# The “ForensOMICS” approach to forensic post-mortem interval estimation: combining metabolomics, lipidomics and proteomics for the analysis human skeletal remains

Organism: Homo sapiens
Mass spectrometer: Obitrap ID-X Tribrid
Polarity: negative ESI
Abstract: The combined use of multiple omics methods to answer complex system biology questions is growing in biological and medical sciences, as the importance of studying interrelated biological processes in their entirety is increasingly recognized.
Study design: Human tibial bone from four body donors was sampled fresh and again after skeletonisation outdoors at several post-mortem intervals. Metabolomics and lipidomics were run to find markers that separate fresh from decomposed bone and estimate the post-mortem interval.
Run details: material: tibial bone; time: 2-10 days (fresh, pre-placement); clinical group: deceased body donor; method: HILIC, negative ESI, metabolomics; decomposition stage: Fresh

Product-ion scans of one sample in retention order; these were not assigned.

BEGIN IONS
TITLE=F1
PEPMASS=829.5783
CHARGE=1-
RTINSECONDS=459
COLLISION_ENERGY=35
97.0652 1
99.9283 1
123.0807 1
125.0963 30
161.1994 1
185.2401 1
187.0962 16
209.0784 4
243.1221 8
253.2155 16
255.2310 4
261.1326 6
279.2314 2
281.2468 31
313.0578 2
429.0689 2
448.4220 2
497.3446 8
519.3282 8
524.8512 2
525.3769 8
547.3588 7
622.6852 2
761.5900 32
769.6123 4
778.7275 2
829.5775 100
END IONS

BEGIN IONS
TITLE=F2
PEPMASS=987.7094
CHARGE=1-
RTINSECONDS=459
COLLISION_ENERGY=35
101.8696 21
116.9390 23
140.9614 29
166.8718 31
212.0995 36
247.7667 34
281.2473 100
291.1470 35
365.1148 40
391.6518 36
538.4458 42
658.0232 46
941.7833 83
END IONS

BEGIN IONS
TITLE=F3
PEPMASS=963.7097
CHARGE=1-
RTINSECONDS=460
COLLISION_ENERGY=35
111.0091 22
114.1447 18
126.9461 21
253.2158 100
259.2794 27
281.2462 56
287.9871 30
293.2116 37
295.2264 35
693.8091 43
956.6390 36
END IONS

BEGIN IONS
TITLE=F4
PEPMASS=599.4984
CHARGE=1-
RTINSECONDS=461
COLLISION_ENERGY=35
94.0958 16
147.0876 16
168.8856 15
293.8415 18
419.2883 16
463.2716 100
539.4719 15
553.3221 31
END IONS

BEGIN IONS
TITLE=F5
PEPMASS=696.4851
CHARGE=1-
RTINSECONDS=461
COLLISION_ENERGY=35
100.9329 100
115.9200 54
116.9279 2
158.9746 98
END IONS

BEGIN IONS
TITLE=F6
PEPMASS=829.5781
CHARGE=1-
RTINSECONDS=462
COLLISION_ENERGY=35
97.0651 3
103.0095 2
107.0797 3
111.9780 2
115.0076 2
116.9757 2
124.8977 2
125.0962 29
136.9118 2
155.8388 3
171.0741 3
187.0963 14
200.2043 3
213.2587 3
243.1222 9
253.2155 25
261.1325 7
281.2467 25
289.2011 3
329.9709 3
428.3950 3
429.2760 3
485.8211 3
497.3488 6
499.3623 4
519.3267 8
525.3788 11
547.3594 6
590.7158 3
639.2918 3
761.5900 28
769.6087 5
776.2518 4
787.0007 4
829.5773 100
END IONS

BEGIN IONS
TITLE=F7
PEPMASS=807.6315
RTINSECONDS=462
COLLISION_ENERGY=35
97.0653 3
125.0965 54
187.0965 25
243.1223 13
253.2158 36
255.2314 7
261.1328 13
279.2315 6
281.2469 47
497.3458 31
499.3610 5
523.3618 3
525.3770 34
627.5167 2
628.5202 3
629.5196 13
761.4216 3
761.5900 100
807.6307 9
END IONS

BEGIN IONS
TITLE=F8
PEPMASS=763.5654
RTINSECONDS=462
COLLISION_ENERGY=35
125.0962 17
126.0997 4
187.0965 3
188.0997 3
253.2159 6
254.2191 5
256.2354 2
261.1323 2
262.1364 3
281.2469 6
282.2501 7
283.2530 4
499.3527 5
526.3816 4
527.3828 7
609.5074 4
627.5179 100
699.5583 4
701.5351 5
717.5676 40
END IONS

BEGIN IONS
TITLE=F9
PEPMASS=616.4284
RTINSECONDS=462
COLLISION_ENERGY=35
78.9182 22
202.1379 3
220.7457 2
330.8706 3
375.2368 8
462.2855 6
480.2950 100
552.3356 3
554.3143 5
570.3443 55
END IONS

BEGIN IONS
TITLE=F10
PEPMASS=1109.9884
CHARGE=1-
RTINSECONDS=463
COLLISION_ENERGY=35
107.0233 11
120.9295 13
124.8356 20
249.1903 21
282.1021 19
430.9795 24
455.4473 21
469.7678 18
572.4799 100
734.8912 21
END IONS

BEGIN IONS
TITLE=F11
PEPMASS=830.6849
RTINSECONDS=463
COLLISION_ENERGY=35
125.0962 10
126.0998 3
168.8202 2
187.0961 5
220.1456 7
221.1533 16
236.1037 15
253.2154 5
254.2188 3
255.2310 3
256.2346 5
258.3145 2
279.2311 81
281.2466 23
283.2623 26
293.1740 12
430.5166 2
498.3492 4
508.3371 3
526.3799 3
607.9440 3
762.5916 11
770.5666 100
END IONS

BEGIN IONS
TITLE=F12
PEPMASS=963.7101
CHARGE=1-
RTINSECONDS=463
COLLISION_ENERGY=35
97.9780 14
112.9850 31
197.9388 24
253.2158 95
267.1950 31
271.9778 27
281.2471 100
283.2486 31
293.2108 61
293.9677 29
294.0001 29
295.2257 45
396.9829 29
475.3292 34
493.7352 29
568.1268 30
744.6647 31
803.0508 31
831.8934 35
END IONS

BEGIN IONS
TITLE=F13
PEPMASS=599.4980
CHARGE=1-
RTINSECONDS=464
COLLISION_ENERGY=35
271.7208 13
311.1471 13
344.2546 14
463.2724 100
553.3219 47
556.6797 15
556.8360 15
END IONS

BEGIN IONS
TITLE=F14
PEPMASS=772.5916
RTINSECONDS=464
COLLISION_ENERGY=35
100.9328 4
115.9198 4
158.9744 5
164.2065 2
196.2368 2
237.2208 2
296.7146 2
375.2369 10
462.2841 81
462.3436 3
480.2931 3
489.3249 6
564.5335 7
594.3270 3
594.3811 100
612.3903 3
726.4781 64
726.5863 28
END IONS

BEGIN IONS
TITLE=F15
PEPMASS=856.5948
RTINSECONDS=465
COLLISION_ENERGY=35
125.0963 28
133.8614 15
149.8652 15
150.9884 16
155.0391 19
165.2164 18
199.2080 23
281.2462 31
368.2337 19
487.9140 20
509.3073 20
549.5482 20
772.2301 24
856.5983 100
END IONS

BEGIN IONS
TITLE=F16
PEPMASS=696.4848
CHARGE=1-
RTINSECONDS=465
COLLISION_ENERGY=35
99.9251 2
100.9329 91
115.9200 66
158.9746 100
END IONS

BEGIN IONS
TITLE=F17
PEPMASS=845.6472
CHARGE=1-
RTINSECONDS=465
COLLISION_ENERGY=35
100.8694 32
112.9851 43
133.8207 33
162.0442 38
172.1801 39
177.9267 42
187.1912 41
203.9949 51
204.0064 38
226.1167 52
255.2309 60
281.2478 100
394.0639 66
409.1219 49
522.0654 50
572.0663 46
583.4157 65
586.9331 57
719.5902 48
724.1741 50
822.6321 49
END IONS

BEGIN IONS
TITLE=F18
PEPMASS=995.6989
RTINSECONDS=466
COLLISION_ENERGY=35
101.9972 44
107.0421 48
145.9697 65
255.2316 85
281.2473 90
284.7561 65
633.8527 78
751.4326 69
960.5110 100
END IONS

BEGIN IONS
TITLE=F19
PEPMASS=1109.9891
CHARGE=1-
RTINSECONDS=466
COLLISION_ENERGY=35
112.9852 31
124.9932 29
135.0613 32
140.0219 29
153.9798 32
183.1542 32
226.2137 32
331.3142 39
394.8756 43
406.4144 48
449.0869 42
512.3491 46
537.7668 44
565.5367 45
572.4789 100
778.1719 48
END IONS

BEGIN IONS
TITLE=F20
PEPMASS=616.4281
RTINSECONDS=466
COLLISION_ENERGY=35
78.9182 16
124.9368 3
368.3614 3
375.2374 14
377.8769 3
462.2841 13
480.2952 100
552.3322 4
554.3116 8
565.1837 3
569.1682 3
570.3447 68
END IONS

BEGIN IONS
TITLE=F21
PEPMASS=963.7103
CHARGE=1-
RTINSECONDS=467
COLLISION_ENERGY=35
106.1347 13
107.0763 14
110.9335 13
130.0304 18
139.0487 17
165.8424 19
177.0028 19
253.2157 97
255.2311 41
267.1948 29
281.2469 100
293.2104 45
297.2417 34
348.6658 24
397.8486 22
431.9494 21
564.4760 23
781.5934 22
873.7711 26
928.4362 23
END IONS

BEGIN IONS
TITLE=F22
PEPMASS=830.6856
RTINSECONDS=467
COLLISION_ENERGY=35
87.9997 7
112.9847 11
125.0964 38
138.8994 14
153.9278 13
170.0031 14
187.0963 27
195.1246 16
221.1534 31
228.9010 13
236.1039 57
253.2153 20
255.2312 29
256.2350 24
261.1339 22
279.2311 84
281.2465 43
283.2630 26
293.1746 47
547.1128 17
618.8599 23
639.0832 17
728.6835 17
762.5933 56
770.5672 100
END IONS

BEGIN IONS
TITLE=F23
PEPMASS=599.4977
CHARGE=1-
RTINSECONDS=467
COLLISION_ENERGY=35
191.9130 14
199.8922 18
268.9059 17
370.4138 17
387.2234 15
463.2722 100
487.4502 16
553.3219 48
END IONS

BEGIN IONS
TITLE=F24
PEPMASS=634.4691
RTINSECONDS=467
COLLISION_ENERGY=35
96.9599 100
111.8796 85
124.8747 89
272.8477 76
286.8080 95
306.2873 97
387.4156 94
433.8256 88
435.0646 89
550.8578 99
END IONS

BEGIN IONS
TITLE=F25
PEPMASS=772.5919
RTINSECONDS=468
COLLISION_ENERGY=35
100.9328 7
115.9200 3
158.9743 14
246.9896 3
299.3491 3
335.9652 3
375.2374 11
451.2988 3
462.2839 70
468.8053 3
489.3221 4
513.0506 3
594.3806 100
612.3882 6
726.4773 65
726.5859 11
END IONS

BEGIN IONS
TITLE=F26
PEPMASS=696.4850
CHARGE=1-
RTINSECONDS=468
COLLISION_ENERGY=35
99.9251 2
100.9330 78
107.0223 2
115.9200 60
124.8312 2
158.9746 100
477.0543 3
END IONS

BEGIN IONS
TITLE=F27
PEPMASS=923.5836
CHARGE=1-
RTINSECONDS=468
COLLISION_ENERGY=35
112.9847 18
113.9412 17
120.0015 20
120.8642 20
125.0967 21
130.8734 21
229.1016 27
250.8074 25
272.3032 28
619.8231 29
632.0655 28
855.5923 100
END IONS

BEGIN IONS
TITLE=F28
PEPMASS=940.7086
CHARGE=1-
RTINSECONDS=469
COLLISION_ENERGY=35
104.9764 65
183.1413 73
213.8693 93
308.2152 84
327.1710 100
405.9345 85
544.9708 84
END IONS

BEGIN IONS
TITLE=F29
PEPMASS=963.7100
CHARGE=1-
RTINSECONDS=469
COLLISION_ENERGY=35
102.9015 6
107.0502 6
112.9847 8
113.0616 6
115.0756 7
142.9335 9
167.1756 7
198.1100 8
204.7785 8
253.2160 29
255.2314 100
269.2111 10
281.2468 55
291.1949 16
293.2108 62
295.2263 24
297.2422 14
306.2122 11
309.2054 14
795.5635 15
END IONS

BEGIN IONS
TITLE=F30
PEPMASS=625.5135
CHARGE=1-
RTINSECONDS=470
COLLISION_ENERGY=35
88.0372 46
98.9277 42
219.1660 31
222.8313 33
244.2798 33
293.1745 61
315.0601 46
376.0424 37
408.7813 33
447.1583 100
466.9561 40
499.8266 41
END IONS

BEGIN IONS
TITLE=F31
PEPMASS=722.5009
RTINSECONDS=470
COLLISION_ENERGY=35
83.0502 78
100.9337 70
107.0540 11
108.0273 9
115.9208 38
117.0394 9
124.8603 9
142.0514 9
143.1677 10
145.0509 15
149.9146 9
158.9757 100
168.0148 11
221.0757 10
255.2332 20
430.2538 11
458.3205 18
484.3371 12
648.2187 10
END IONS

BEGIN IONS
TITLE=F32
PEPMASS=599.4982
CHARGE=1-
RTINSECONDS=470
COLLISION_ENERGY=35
153.0214 14
218.2648 16
281.7264 17
298.9032 15
458.9709 14
463.2722 100
553.3218 38
572.0079 16
592.5775 15
END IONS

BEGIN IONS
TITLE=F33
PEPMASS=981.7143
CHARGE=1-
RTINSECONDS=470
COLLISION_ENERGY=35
98.9484 34
101.1300 34
196.7746 56
217.2681 55
255.2329 66
275.7116 65
281.2470 100
311.0859 67
354.0467 56
550.2695 66
686.8906 66
963.8242 66
981.7115 79
END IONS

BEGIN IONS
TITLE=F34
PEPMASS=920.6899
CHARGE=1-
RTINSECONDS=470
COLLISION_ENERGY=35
100.9331 23
109.9770 6
115.9200 9
126.9876 7
158.9745 9
184.2180 9
217.1549 9
244.9963 9
247.2025 10
294.7273 10
442.6670 10
453.3925 13
494.7439 10
742.6072 100
794.5579 19
874.7020 31
END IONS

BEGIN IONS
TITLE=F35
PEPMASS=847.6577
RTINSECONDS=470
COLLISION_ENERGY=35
102.0238 6
106.0263 6
132.8874 7
136.0595 7
168.0422 19
175.7828 8
188.8466 8
195.9340 8
203.8965 12
218.0116 8
281.2474 11
284.0457 9
309.2781 10
660.0122 9
787.6301 100
794.8328 10
847.6632 55
END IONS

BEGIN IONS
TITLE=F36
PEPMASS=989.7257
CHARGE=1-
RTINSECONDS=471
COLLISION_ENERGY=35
112.9848 12
124.9344 7
225.0653 7
245.8382 8
251.0470 9
261.1307 8
279.2314 18
281.2470 100
293.2105 46
295.2262 22
546.7729 9
978.7426 11
983.0330 10
END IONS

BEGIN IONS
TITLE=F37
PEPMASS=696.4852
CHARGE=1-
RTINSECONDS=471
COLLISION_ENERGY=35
82.9534 21
100.9329 67
115.9200 60
145.1338 23
158.9745 100
198.0428 24
259.8478 23
460.9098 23
546.5230 23
616.5460 23
END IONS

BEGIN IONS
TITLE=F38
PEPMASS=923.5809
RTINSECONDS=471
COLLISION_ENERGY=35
96.9588 38
98.9016 31
100.1182 36
103.9404 37
106.9462 32
118.8977 33
176.0396 47
183.9203 51
225.2269 49
245.0577 54
281.2464 61
597.7297 65
855.5914 100
END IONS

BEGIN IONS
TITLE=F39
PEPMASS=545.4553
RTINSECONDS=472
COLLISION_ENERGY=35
107.0115 5
125.1471 4
166.2144 4
182.9594 4
191.1963 6
194.0695 5
381.1927 5
457.0039 6
481.2985 16
487.4131 19
499.3076 22
505.9073 5
513.3256 5
545.4559 100
END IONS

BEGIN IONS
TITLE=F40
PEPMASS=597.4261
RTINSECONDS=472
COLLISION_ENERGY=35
110.9921 79
141.8682 86
201.0269 89
388.0617 100
END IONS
